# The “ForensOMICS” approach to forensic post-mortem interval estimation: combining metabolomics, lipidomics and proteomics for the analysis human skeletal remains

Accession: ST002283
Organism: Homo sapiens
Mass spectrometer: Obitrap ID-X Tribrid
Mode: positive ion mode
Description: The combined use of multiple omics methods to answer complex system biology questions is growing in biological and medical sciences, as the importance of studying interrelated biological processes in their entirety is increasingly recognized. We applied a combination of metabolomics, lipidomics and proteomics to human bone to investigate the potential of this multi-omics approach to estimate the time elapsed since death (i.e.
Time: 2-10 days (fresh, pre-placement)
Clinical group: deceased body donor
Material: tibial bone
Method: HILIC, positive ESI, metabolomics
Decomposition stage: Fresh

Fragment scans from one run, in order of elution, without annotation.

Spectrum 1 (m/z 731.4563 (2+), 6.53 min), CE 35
m/z	intensity
127.2438	8
128.0241	8
131.0320	10
131.0698	10
133.0852	100
134.3847	10
145.6732	10
173.4599	84
177.1113	43
199.1248	21
201.1900	11
210.4796	11
221.1377	33
221.6387	18
242.2627	12
243.1508	16
275.8893	12
309.1898	17
474.0963	13
521.0163	12
548.3448	13
643.4015	16
692.1890	15
914.0240	14
1171.5322	14
1225.7476	14
1300.4349	13
1420.4073	16

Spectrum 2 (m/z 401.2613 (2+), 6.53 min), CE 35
m/z	intensity
89.0592	87
89.4239	14
92.8364	15
100.9437	16
103.6455	15
103.6851	14
132.3884	19
133.0852	79
136.5959	20
140.5448	18
141.2570	20
142.7859	19
173.4596	100
177.1113	30
220.9056	23
238.4735	23
262.4633	27
307.5812	29
393.9850	25
403.0021	24
457.9880	28
477.8704	25
533.5316	30
609.5316	24
621.7310	24
647.8795	24

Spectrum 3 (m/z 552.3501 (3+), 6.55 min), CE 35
m/z	intensity
150.7645	24
173.4630	61
177.1114	100
199.1239	35
218.9078	26
228.3150	26
244.5416	25
270.8386	30
273.6905	30
327.9805	31
339.8193	32
340.6682	31
375.1465	30
496.5735	32
535.4541	43
558.1185	40
582.9519	31
630.3094	36
928.5806	32
1297.3868	52

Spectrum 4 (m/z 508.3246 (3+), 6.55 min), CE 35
m/z	intensity
133.0852	100
137.3016	11
147.3275	13
147.3349	15
147.3445	17
147.3529	19
147.3626	31
156.4572	12
173.4560	16
173.4636	22
177.1114	57
180.1896	12
194.2102	14
197.9796	13
199.1239	39
217.8754	15
221.1371	32
232.6672	13
238.5347	15
239.1459	13
239.2543	13
243.1509	17
256.8777	14
279.1364	15
322.4405	15
364.8738	15
376.7715	15
491.4294	60
646.1549	16

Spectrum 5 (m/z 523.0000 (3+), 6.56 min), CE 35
m/z	intensity
133.0853	68
135.2877	6
151.7616	7
173.4611	100
177.1113	42
199.1250	16
217.8187	9
218.3069	8
221.1373	35
221.6381	9
228.1333	9
241.6232	8
243.1505	17
265.1636	16
282.2812	10
283.1741	8
309.1890	12
319.6584	10
353.2153	10
684.7580	9
828.5160	8
1226.2358	11

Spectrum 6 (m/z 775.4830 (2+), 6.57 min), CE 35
m/z	intensity
133.0851	100
147.3380	13
147.3480	13
147.3583	24
147.3661	19
147.3759	17
160.6963	11
173.4582	28
177.1111	60
205.3083	13
221.1386	22
241.9248	13
280.8402	17
317.7213	17
473.3656	16
641.2180	16
767.4752	18
775.4801	29
865.7377	15
929.8906	15
974.2246	18

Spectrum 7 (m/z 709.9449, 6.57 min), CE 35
m/z	intensity
87.0442	23
89.0598	100
102.0676	7
124.8471	6
131.0706	7
133.0863	65
177.1128	33
196.2073	6
221.1390	9
284.8517	7
495.2688	8
495.5057	7
496.2689	7
552.3325	10
608.3979	13
664.4594	17

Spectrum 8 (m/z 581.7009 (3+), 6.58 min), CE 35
m/z	intensity
161.3677	6
173.4536	17
173.4627	100
177.1112	28
193.7420	7
221.1371	33
228.1335	7
228.6284	7
229.6503	8
243.6515	7
245.4763	7
282.2782	17
291.0254	9
537.5340	21
678.0377	10
927.2811	8
1309.0630	11
1562.6208	9

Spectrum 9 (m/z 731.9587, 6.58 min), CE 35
m/z	intensity
87.0442	22
89.0598	100
95.0388	9
133.0862	82
177.1043	8
177.1129	27
205.0696	9
213.1107	10
221.1391	11
453.9529	8
507.4944	8
523.0908	9
593.3490	9
643.4746	8

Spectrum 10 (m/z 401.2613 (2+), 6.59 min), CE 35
m/z	intensity
89.0592	89
94.0999	22
103.7381	29
116.4356	25
133.0211	35
133.0854	100
147.3336	31
147.3425	47
147.3517	52
147.3619	72
147.3714	56
147.3807	39
173.4605	73
177.0234	37
181.9886	35
210.8444	39
255.9590	41
286.2302	43
509.8210	48
517.8562	45
528.8658	48

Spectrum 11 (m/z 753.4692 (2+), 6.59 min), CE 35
m/z	intensity
130.3325	6
131.0697	8
133.0853	68
134.9799	7
142.9292	6
143.5570	6
155.4682	7
173.4589	100
173.4684	15
175.1309	6
177.1113	36
199.1243	14
203.1090	8
205.9032	8
219.1234	8
221.1376	12
251.6642	12
265.1626	10
314.8168	7
320.3901	8
321.2564	8
333.0819	8
350.6623	8
353.2158	9
407.8906	9
427.4334	8
698.0689	10
757.1469	9
994.8136	10

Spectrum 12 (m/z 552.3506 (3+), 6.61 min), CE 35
m/z	intensity
137.4087	11
147.3380	11
147.3464	19
147.3551	27
147.3642	18
147.3724	21
149.4603	10
152.7010	10
154.4521	10
164.1714	12
165.8109	11
173.4594	28
177.1113	100
184.0724	26
194.6552	14
210.6832	13
212.1050	12
213.5997	13
221.1373	35
243.1509	28
265.1627	15
298.8561	13
364.2717	13
429.7166	13
460.8156	18
492.3805	15
524.8333	18
535.4536	37
573.1995	14
690.4506	16
767.4606	15
1444.1211	18

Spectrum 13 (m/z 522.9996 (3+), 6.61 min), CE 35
m/z	intensity
133.0853	91
134.0886	11
164.0352	10
169.3003	10
173.4548	28
173.4638	100
177.1113	50
184.9432	9
199.1242	17
202.6532	9
221.1373	35
243.1504	12
251.8323	10
266.6589	12
271.0158	12
279.7677	11
334.7289	12
368.6782	11
432.0591	12
479.9019	13
597.8986	11
610.8572	12
635.3868	12
1156.4081	12

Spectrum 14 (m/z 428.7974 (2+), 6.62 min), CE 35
m/z	intensity
94.2012	10
94.2862	12
96.7890	14
97.4193	14
98.0676	12
111.6795	13
111.8690	15
112.4264	16
112.4313	14
116.2464	14
131.8114	15
159.0816	16
173.4592	100
210.3303	19
253.2479	23
271.4372	18
272.9218	19
276.4614	21
292.0609	23
574.8527	23
626.8185	25
658.9880	21
689.1628	25

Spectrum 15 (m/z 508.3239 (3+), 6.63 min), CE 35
m/z	intensity
129.1331	7
130.6664	9
132.2767	8
133.0852	100
147.3279	10
147.3374	10
147.3449	19
147.3553	20
147.3645	21
147.3734	15
147.3828	9
155.6722	10
157.8576	9
161.6611	10
164.1025	10
173.4605	28
177.1111	36
199.1241	16
221.1379	22
280.0568	12
352.3559	11
366.0057	12
491.4298	40
525.5589	13
580.2385	13
744.8804	14
770.4573	14
850.1426	14
971.3452	13

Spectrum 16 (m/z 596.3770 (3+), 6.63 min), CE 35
m/z	intensity
144.7790	30
151.1070	28
168.3314	36
173.4608	100
177.1112	98
184.0672	30
197.5095	42
204.9733	35
205.5278	35
221.1373	47
283.1734	40
295.0738	48
301.2052	40
349.9509	38
553.7535	43
579.4775	82
645.6086	36
809.9276	41
853.4261	38
907.2781	40
1009.7626	46
1114.1168	42
1260.0110	46
1474.1562	55

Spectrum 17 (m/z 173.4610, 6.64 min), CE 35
m/z	intensity
55.9149	85
55.9926	75
62.9724	80
69.0215	66
72.0805	100
100.9312	75
118.0802	74
127.1228	68

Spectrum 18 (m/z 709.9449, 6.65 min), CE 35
m/z	intensity
87.0443	20
89.0599	100
100.0744	7
117.0911	8
131.0705	8
133.0863	78
152.1636	6
177.1127	37
221.1384	12
266.1154	7
363.2134	7
384.1481	6
406.3487	8
462.7505	8
482.1447	7
496.2746	10
615.6238	8
664.4601	15

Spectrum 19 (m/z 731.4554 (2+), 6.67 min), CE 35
m/z	intensity
133.0853	62
158.3956	7
166.3805	9
173.4578	100
173.4678	26
177.1113	36
184.3774	9
185.3217	10
192.9252	9
198.8876	10
221.1375	16
228.7927	10
239.7699	9
253.2394	9
288.0664	9
348.9462	11
717.4904	11
723.4462	14
1115.3323	11
1225.7484	10
1275.5476	11
1370.3490	11

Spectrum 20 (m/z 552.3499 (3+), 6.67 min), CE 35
m/z	intensity
137.1714	7
139.7888	8
140.2039	8
167.2277	10
168.7759	9
171.1758	9
173.4572	100
173.4668	37
176.6994	10
177.1113	35
178.8217	10
191.3979	9
197.9618	9
207.9533	9
221.1373	22
221.6391	10
237.8638	10
242.6314	11
265.1648	10
313.3356	11
325.1340	10
341.5235	10
344.8375	9
376.8534	11
499.3042	12
532.3845	12
535.4560	25
653.7338	10
659.1169	12
778.6425	12
1544.3296	14

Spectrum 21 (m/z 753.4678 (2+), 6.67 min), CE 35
m/z	intensity
128.1330	15
133.0853	100
133.5989	15
134.9872	14
147.3420	24
147.3516	34
147.3607	35
147.3699	28
147.3789	21
148.0997	17
160.4017	15
165.5942	16
173.4624	34
177.1114	38
188.9835	18
207.8958	19
229.6499	20
256.1936	19
265.5060	19
309.7341	19
346.1762	21
443.0386	21
450.3990	23
469.6133	20
1235.9136	25

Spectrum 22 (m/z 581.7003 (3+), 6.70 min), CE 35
m/z	intensity
142.4098	14
152.7306	12
173.4567	100
173.4663	61
177.1113	48
187.3410	12
198.2832	12
199.6267	15
220.0739	14
221.1379	27
265.1639	25
282.2778	32
396.8849	15
485.8571	19
525.4498	16
537.5344	36
598.6274	20
879.7932	20
1215.3468	20

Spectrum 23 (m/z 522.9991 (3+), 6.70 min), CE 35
m/z	intensity
133.0853	100
141.2533	11
144.5703	12
145.5060	13
146.0929	13
150.1199	14
155.0980	17
170.1879	12
173.4636	29
177.1113	65
186.0456	14
199.1245	35
214.2059	15
221.1375	28
309.1910	16
359.7381	15
824.5474	17
893.5119	19
1218.8492	19

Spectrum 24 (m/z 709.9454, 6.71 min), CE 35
m/z	intensity
87.0441	28
89.0598	100
108.9466	7
133.0862	71
134.0894	7
177.1126	23
211.2625	6
221.1394	22
228.9947	8
368.1544	8
451.7357	8
608.3973	10
664.4575	16
694.5328	9

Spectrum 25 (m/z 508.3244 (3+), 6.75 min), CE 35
m/z	intensity
130.7251	7
132.5202	7
133.0853	56
151.6281	7
152.1636	8
162.9676	8
173.4600	100
177.1112	31
199.1247	16
206.4628	8
229.6518	14
252.8891	10
260.3716	10
307.9069	8
332.7082	10
334.3051	9
345.4296	9
405.1661	9
466.2704	10
491.4294	38
827.9556	11
1328.8326	11

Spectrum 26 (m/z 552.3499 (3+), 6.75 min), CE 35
m/z	intensity
147.3409	25
147.3501	29
147.3584	49
147.3676	37
147.3754	22
147.3841	22
151.7092	20
165.1470	19
167.4417	28
173.4578	35
177.1112	100
199.1244	45
214.1658	26
221.1371	45
230.4556	21
243.1504	28
324.8965	26
339.3089	22
535.4552	56
626.5961	27
784.4930	25
817.7349	27
900.1757	29
918.0975	30
1122.1473	28
1302.0963	26
1599.8345	32

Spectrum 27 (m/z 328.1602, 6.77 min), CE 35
m/z	intensity
70.0648	100
78.0020	27
89.0592	50
93.0361	72
98.9838	60
117.0726	37
172.9566	29
176.1096	38
182.8921	31
188.8020	33
202.8934	36

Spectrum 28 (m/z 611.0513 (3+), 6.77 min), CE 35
m/z	intensity
147.3295	25
147.3374	33
147.3453	32
147.3546	49
147.3629	65
147.3718	45
147.3795	32
151.6873	26
165.8736	25
173.4595	51
177.1114	72
188.3519	27
199.6261	29
221.1371	32
230.4994	28
265.1633	33
360.5126	28
442.7371	36
496.7092	35
566.5710	40
570.7104	100
602.2847	30
1178.3519	34
1482.3966	32

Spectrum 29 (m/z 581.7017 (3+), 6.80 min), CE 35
m/z	intensity
145.0309	29
148.2690	26
148.5916	32
150.3099	37
157.2366	32
158.9130	30
164.8877	32
173.4571	46
173.4642	55
177.1112	80
180.4184	33
196.3162	40
196.3266	40
199.1251	34
213.1754	36
221.1378	71
242.1552	36
243.1507	48
281.2950	44
282.2779	100
320.0970	38
537.5319	99
597.7079	42
914.7697	45
945.7914	48

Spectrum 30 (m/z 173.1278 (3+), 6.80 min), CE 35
m/z	intensity
70.0648	7
71.0681	5
72.0804	74
74.0960	6
104.1392	4
109.0593	4
114.8724	4
115.1726	4
126.7567	3
127.1224	76
133.2462	4
152.7780	4
167.4307	5
173.1278	100

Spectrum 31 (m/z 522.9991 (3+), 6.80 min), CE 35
m/z	intensity
133.0853	100
165.7809	14
170.8647	14
173.4557	65
173.4653	70
176.0469	16
177.1111	49
187.3122	14
191.4518	13
221.1377	41
221.5054	16
253.3889	14
279.1606	15
296.1225	24
372.1343	21
441.7210	17
478.2646	32
672.1222	17
747.5214	17
973.7634	18
1019.2274	17

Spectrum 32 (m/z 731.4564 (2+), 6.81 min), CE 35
m/z	intensity
125.0006	10
131.1529	10
133.0853	100
135.6483	11
137.7040	13
147.3206	14
147.3485	24
147.3573	23
147.3672	25
147.3764	15
173.4604	23
175.7486	12
177.1114	56
191.8893	11
199.1247	16
221.1374	28
253.1413	15
279.9202	14
283.2895	12
309.3740	13
947.8678	16
1095.3474	17
1123.2780	16

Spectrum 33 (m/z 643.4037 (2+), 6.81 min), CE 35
m/z	intensity
115.5923	9
117.0901	12
119.2355	9
130.6161	12
131.1513	10
133.0853	73
134.0462	12
134.2295	10
134.2364	10
137.0005	11
140.5845	10
141.2938	13
142.5361	13
161.8684	11
173.4570	100
173.4664	50
177.1113	33
199.1240	17
206.1500	12
221.1377	23
254.1122	20
340.6649	13
459.2803	14
597.2563	14
670.3920	15
700.8803	13
852.9458	14
1199.5435	15

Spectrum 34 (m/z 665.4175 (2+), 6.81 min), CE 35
m/z	intensity
122.2410	8
122.3299	9
131.0699	9
131.8085	9
133.0853	100
134.5710	10
139.0508	10
139.1142	10
144.6452	9
144.7042	9
153.8559	11
172.6602	10
173.4607	41
177.1112	39
177.3461	11
189.1392	10
190.7881	10
192.3585	14
197.6342	11
199.1245	17
221.1367	16
226.1519	11
290.7607	14
347.5318	12
353.2140	14
449.6026	13
451.1512	12
918.1902	14
1076.6348	13
1318.5212	12

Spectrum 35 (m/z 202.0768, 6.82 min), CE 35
m/z	intensity
79.0902	3
103.9770	4
202.0769	100

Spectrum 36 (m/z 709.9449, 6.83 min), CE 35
m/z	intensity
87.0439	22
89.0598	100
131.0076	10
133.0862	50
177.1122	19
180.8696	10
199.1255	10
221.1393	16
233.0970	12
258.1265	10
263.9606	11
288.0687	10
427.2500	10
471.8676	11
496.2717	18
621.6752	12
664.4574	19

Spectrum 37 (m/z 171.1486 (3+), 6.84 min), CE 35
m/z	intensity
72.0803	38
75.6619	10
77.4729	9
91.5407	10
114.5698	9
117.4214	11
126.5859	10
127.1223	100
136.0348	11
144.5712	9
151.0758	10
173.1277	87
173.4552	26
173.4646	61
244.0793	11
314.1672	9
327.1880	10
411.2355	10
420.3611	10
511.8549	10

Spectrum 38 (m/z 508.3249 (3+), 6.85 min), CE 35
m/z	intensity
133.0851	100
135.3526	14
138.9891	17
143.0019	18
149.0328	17
173.4592	77
175.1743	19
177.1113	56
239.1484	23
264.8983	21
491.4300	46
564.2397	23
623.3510	22
911.2421	23
974.6360	24

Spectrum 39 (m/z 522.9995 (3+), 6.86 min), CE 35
m/z	intensity
133.0801	17
133.0852	100
136.8512	13
138.9407	16
150.1481	17
157.3326	17
173.4611	39
177.1116	41
186.4798	16
192.9720	19
198.4511	18
199.1241	38
200.5263	21
221.1378	26
271.7690	20
312.7814	19
373.8670	21
460.4396	20
555.5342	21
647.7975	20
648.2760	24
943.3146	21

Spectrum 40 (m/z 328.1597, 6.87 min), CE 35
m/z	intensity
69.9650	30
70.0647	100
70.9305	29
75.0256	45
89.0594	36
93.0362	54
98.9837	59
116.0523	33
117.0725	51
133.0853	47
152.1486	30
155.0868	29
215.1378	34
284.0239	33
